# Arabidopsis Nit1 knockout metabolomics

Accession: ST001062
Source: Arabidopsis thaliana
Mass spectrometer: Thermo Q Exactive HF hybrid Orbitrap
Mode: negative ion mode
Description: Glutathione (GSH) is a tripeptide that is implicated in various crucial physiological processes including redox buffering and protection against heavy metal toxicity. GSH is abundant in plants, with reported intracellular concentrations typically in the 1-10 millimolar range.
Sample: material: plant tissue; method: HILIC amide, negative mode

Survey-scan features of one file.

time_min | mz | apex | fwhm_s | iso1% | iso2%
5.64 | 212.075 | 3.3e6 | 102 | - | -
5.64 | 100.932 | 6.7e5 | 5 | - | -
5.64 | 537.199 | 2.9e5 | 5 | 27 | -
5.66 | 408.043 | 4.5e5 | 3 | 21 | 12
5.66 | 112.987 | 1.9e6 | 5 | - | -
5.67 | 544.168 | 3.5e6 | 2 | 25 | 6
5.67 | 508.099 | 1.7e6 | 3 | 22 | 15
5.67 | 561.158 | 1.2e6 | 2 | 27 | 6
5.67 | 133.050 | 8.7e5 | 10 | 7 | -
5.67 | 498.162 | 5.5e5 | 2 | - | -
5.67 | 534.139 | 4.0e5 | 2 | - | -
5.67 | 565.194 | 2.9e5 | 3 | 29 | -
5.68 | 341.124 | 3.8e6 | 2 | 16 | 2
5.68 | 191.019 | 3.0e6 | 11 | 7 | -
5.68 | 111.008 | 2.6e6 | 15 | - | -
5.68 | 133.013 | 2.2e6 | 2 | - | -
5.68 | 457.208 | 1.6e6 | 3 | 24 | -
5.68 | 85.028 | 1.1e6 | 6 | - | -
5.68 | 473.203 | 1.1e6 | 3 | 21 | -
5.68 | 407.110 | 7.9e5 | 2 | 31 | -
5.68 | 101.023 | 6.5e5 | 13 | - | -
5.68 | 309.062 | 6.2e5 | 2 | 14 | -
5.68 | 595.204 | 4.9e5 | 2 | - | -
5.68 | 325.078 | 4.6e5 | 6 | 13 | -
5.68 | 192.033 | 4.5e5 | 7 | 17 | -
5.68 | 427.198 | 4.5e5 | 2 | 27 | -
5.68 | 208.986 | 4.4e5 | 12 | - | -
5.68 | 100.003 | 4.3e5 | 13 | - | -
5.68 | 510.075 | 4.3e5 | 2 | 18 | -
5.68 | 221.066 | 4.3e5 | 3 | - | -
5.68 | 63.503 | 4.2e5 | 14 | - | -
5.68 | 518.189 | 3.5e5 | 3 | - | -
5.68 | 225.113 | 3.3e5 | 2 | - | -
5.68 | 292.031 | 2.9e5 | 13 | - | -
5.68 | 72.992 | 2.8e5 | 10 | - | -
5.68 | 272.026 | 2.7e5 | 10 | - | -
5.68 | 242.015 | 2.7e5 | 13 | - | -
5.69 | 464.279 | 1.3e6 | 4 | 22 | -
5.69 | 206.049 | 1.3e6 | 3 | - | -
5.69 | 411.203 | 1.0e6 | 3 | 23 | -
